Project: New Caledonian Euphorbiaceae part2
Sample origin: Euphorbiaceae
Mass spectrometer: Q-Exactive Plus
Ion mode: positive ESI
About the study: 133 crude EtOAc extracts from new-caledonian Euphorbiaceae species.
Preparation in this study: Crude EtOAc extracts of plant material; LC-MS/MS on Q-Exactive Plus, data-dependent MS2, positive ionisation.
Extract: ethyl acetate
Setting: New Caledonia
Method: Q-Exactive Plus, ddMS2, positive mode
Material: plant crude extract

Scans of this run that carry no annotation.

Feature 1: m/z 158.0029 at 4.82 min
55.9351 10
74.9381 10
78.9975 20
97.0079 33
106.9922 97
115.9642 25
117.9596 10
125.0026 100
128.9508 12
135.9453 6

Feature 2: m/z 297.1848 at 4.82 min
60.0451 11
69.0705 11
81.0703 9
95.0859 27
111.0807 30
113.0964 9
147.0803 17
159.0804 37
161.0959 24
173.0961 28
175.1115 10
185.0959 71
197.0959 42
199.1115 100
211.1116 77
213.1273 30
223.1114 35
225.1275 13
236.1188 9
237.1271 22
239.1431 13
250.1349 9
251.1429 8
253.1586 11
255.1374 14
269.1894 12
279.1739 46
297.1846 76

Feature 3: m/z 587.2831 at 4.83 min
83.0495 16
119.0852 4
253.0702 6
293.0986 18
353.1206 100
424.7142 4
498.9927 4
587.2830 44

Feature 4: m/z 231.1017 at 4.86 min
157.1012 11
159.1169 16
167.0859 5
170.0726 18
171.0804 100
172.0842 10
185.0961 81
186.0996 7
189.0911 27
213.0914 6
231.1015 14

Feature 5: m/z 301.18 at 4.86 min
69.0706 13
81.0704 11
93.0704 14
95.0859 18
107.0859 20
109.1014 12
119.0857 14
121.1014 17
133.1016 11
135.1169 23
145.1012 12
147.0804 15
149.1328 11
157.1013 12
159.1168 10
171.0807 11
171.1169 12
173.0962 17
185.0960 27
187.1119 11
199.1118 100
200.1156 11
213.1278 11
241.1590 23
241.1951 11
255.2105 10
283.2050 16
301.1796 47

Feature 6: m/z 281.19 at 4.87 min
67.0548 25
69.0706 22
81.0704 28
95.0859 52
107.0857 18
109.1014 27
121.1014 13
133.1011 18
147.0801 18
161.0963 18
173.0960 49
181.1009 15
183.1165 16
185.0961 24
187.1118 30
197.0965 44
197.1326 23
199.1116 42
210.1035 13
211.1116 100
224.1180 12
225.1272 94
238.1351 22
239.1429 54
252.1499 13
253.1587 27
253.1953 12
281.1894 96

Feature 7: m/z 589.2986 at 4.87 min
83.0497 13
253.0667 9
293.1000 14
353.1201 100
354.1214 10
589.2991 20

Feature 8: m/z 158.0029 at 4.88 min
55.9351 10
74.9381 11
78.9975 18
97.0080 31
102.0916 4
106.9922 94
115.9643 26
117.9597 12
125.0026 100
128.9508 12
133.9746 4
135.9453 5

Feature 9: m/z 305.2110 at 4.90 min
69.0705 42
81.0703 36
93.0702 36
95.0859 69
107.0859 59
109.1015 48
119.0858 55
121.1015 44
131.0856 44
133.1012 46
135.1169 45
145.1011 84
147.1166 37
159.1170 43
161.1324 41
163.1116 44
171.1168 59
173.0961 75
173.1324 100
185.1322 38
187.1481 71
188.1553 40
215.1430 39
233.1536 41
241.1950 82
258.2295 72
269.1894 36
305.2100 39

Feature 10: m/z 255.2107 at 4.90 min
69.0705 6
81.0704 12
93.0703 9
95.0860 14
105.0702 12
107.0859 13
109.1015 12
119.0857 17
121.1013 9
131.0856 16
133.1013 13
143.0856 10
145.1012 18
147.1168 14
157.1012 20
159.1168 20
161.1324 13
171.1167 15
173.1326 10
181.1010 7
185.1325 15
195.1170 10
199.1481 22
209.1326 7
213.1635 11
227.1791 9
237.1636 8
255.2106 100

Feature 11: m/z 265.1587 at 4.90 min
81.0704 7
95.0860 7
107.0860 6
143.0856 7
145.1014 7
157.1012 10
169.1011 9
171.1167 8
181.1012 10
183.1167 13
195.0803 6
195.1168 22
197.0964 9
197.1326 6
208.0883 7
209.0965 11
209.1322 21
221.0962 12
222.1040 16
223.1117 51
223.1466 15
235.1117 9
236.1194 37
237.1268 11
237.1635 17
247.1481 8
250.1349 21
265.1588 100

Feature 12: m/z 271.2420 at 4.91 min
67.0549 15
69.0705 18
81.0704 66
93.0704 29
95.0860 73
105.0703 34
107.0859 39
109.1015 64
111.1170 17
119.0858 34
121.1016 33
123.1170 27
133.1013 39
135.1170 39
145.1012 17
147.1170 37
149.1325 43
159.1169 16
161.1326 52
163.1482 23
175.1482 60
187.1482 15
189.1640 40
201.1641 26
215.1797 31
227.1800 19
253.1946 22
271.2419 100

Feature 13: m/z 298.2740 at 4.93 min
55.0549 36
56.0500 10
57.0706 13
67.0548 69
69.0705 41
79.0548 31
81.0704 100
82.0656 14
83.0861 36
91.0547 24
93.0704 32
95.0860 84
96.0813 9
97.1015 29
105.0702 25
107.0860 26
109.1014 36
119.0858 13
121.1015 34
133.1014 25
147.1171 11
161.0961 9
197.0954 12
225.1267 12
250.2519 51
253.1588 23
262.2525 11
280.2630 99

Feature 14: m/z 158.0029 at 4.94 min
55.9351 9
74.9381 11
78.9975 19
97.0080 32
102.0916 4
106.9922 91
115.9643 28
117.9597 12
125.0026 100
128.9508 11
133.9746 5
135.9454 5

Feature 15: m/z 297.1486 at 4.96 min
55.0549 16
67.0548 44
69.0704 36
79.0546 13
81.0704 44
83.0859 24
93.0703 20
95.0859 53
97.1014 28
107.0858 23
109.1015 27
119.0856 11
121.1013 22
123.1168 11
125.0959 20
135.1166 20
173.0961 16
185.0962 10
197.0951 16
199.1118 10
211.1121 9
223.1112 9
236.1561 8
237.1263 9
249.1271 100
250.1312 10
264.1505 82
265.1541 13

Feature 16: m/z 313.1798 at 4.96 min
95.0859 19
147.0802 6
171.0803 12
173.0960 30
185.0960 12
187.1117 4
189.0909 8
197.0960 63
198.1021 7
199.1116 9
201.1273 9
211.1116 13
213.1273 53
217.0858 12
225.1271 6
267.1741 100
268.1776 10

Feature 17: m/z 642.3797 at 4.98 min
95.0860 5
173.0966 5
197.0963 9
201.1277 4
213.1277 14
217.0862 12
267.1744 100
268.1783 8
285.1849 16
313.1799 60
314.1824 6

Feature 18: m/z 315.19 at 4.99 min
95.0860 16
96.0893 9
171.0807 6
172.0838 10
173.0966 14
174.0996 22
185.0960 6
186.0997 11
190.0944 5
197.0962 24
198.0996 53
199.1037 10
200.1153 8
202.1309 8
211.1119 5
212.1152 10
213.1277 17
214.1309 50
215.1339 7
217.0860 4
218.0893 9
226.1307 6
267.1743 10
268.1778 100
269.1809 21

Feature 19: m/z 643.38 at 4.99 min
95.0863 6
173.0963 6
197.0963 11
201.1280 5
213.1279 17
217.0864 13
267.1747 100
268.1779 29
285.1854 16
286.1885 4
297.1679 5
306.1740 9
310.1584 5
313.1803 57
314.1838 16
319.1647 11
332.1539 13

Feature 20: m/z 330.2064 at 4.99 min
95.0861 11
173.0964 5
197.0967 24
213.1276 35
217.0860 10
267.1746 100
268.1782 10
313.1799 11

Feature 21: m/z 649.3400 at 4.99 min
335.1623 89
336.1656 100
337.1685 21

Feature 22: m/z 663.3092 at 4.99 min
56.0263 5
91.1278 6
335.1626 9
349.1410 34
350.1472 53
350.1831 7
351.1331 100
472.1003 7
628.3502 6

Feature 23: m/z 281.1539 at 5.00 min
69.0342 18
119.0859 34
137.0597 9
143.0857 12
145.1015 27
169.1012 15
183.1171 14
185.0965 9
197.1326 9
207.1162 10
209.1325 10
211.1482 18
220.1248 37
224.1197 11
225.1284 17
225.1639 30
235.1484 47
238.1353 32
239.1429 29
248.1198 44
251.1073 13
252.1147 32
253.1221 18
253.1589 100
254.1620 10
263.1433 52
266.1304 58
281.1539 84

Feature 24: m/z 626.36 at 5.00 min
95.0862 8
173.0962 8
197.0965 21
198.1006 6
201.1281 6
213.1277 25
214.1308 5
217.0863 12
267.1746 100
268.1782 32
285.1850 8
313.1797 10

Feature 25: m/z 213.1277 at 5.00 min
143.0856 6
157.1014 6
159.0806 5
165.0697 3
170.0730 4
171.0806 18
172.0885 5
180.0932 4
184.0884 10
185.0963 73
185.1323 17
186.0998 6
195.1171 14
198.1042 60
199.1075 5
213.1276 100

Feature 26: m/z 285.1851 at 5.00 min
85.0655 7
95.0861 7
147.0806 11
159.0806 8
161.0964 6
169.1018 4
171.0807 16
173.0964 37
184.0889 7
185.0964 76
185.1323 20
186.1004 4
187.1121 8
189.0912 27
195.1172 12
197.0963 64
198.1041 48
199.1116 17
201.1278 20
211.1119 18
213.1277 100
214.1310 7
225.1277 10
267.1747 23
285.1855 4

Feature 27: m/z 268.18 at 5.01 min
83.0858 4
95.0857 16
147.0800 11
159.0799 4
161.0957 9
173.0956 55
174.0990 10
185.0956 10
187.1113 6
197.0955 100
198.0991 24
199.1117 7
211.1111 31
212.1152 9
225.1266 16
226.1316 6
238.1342 6
239.1410 5
252.1499 8
253.1574 14
268.1771 20

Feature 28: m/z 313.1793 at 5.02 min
95.0859 19
147.0803 5
171.0803 12
173.0962 31
185.0960 13
187.1116 4
189.0914 8
197.0961 65
198.1017 7
199.1114 12
201.1281 8
211.1117 14
213.1273 63
214.1314 7
217.0862 12
225.1266 6
241.1588 5
267.1743 100
268.1786 11
313.1800 5

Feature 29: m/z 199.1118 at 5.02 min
143.0856 14
155.0856 7
156.0935 23
157.1012 14
158.0726 5
166.0773 4
171.0806 7
171.1169 27
181.1012 13
183.0794 4
184.0883 80
185.0919 6
199.1118 100

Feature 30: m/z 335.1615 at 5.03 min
133.1301 1
202.1670 2
228.1840 2
246.1934 1
260.1656 5
266.3333 1
288.1584 2
288.2040 1
335.1620 100
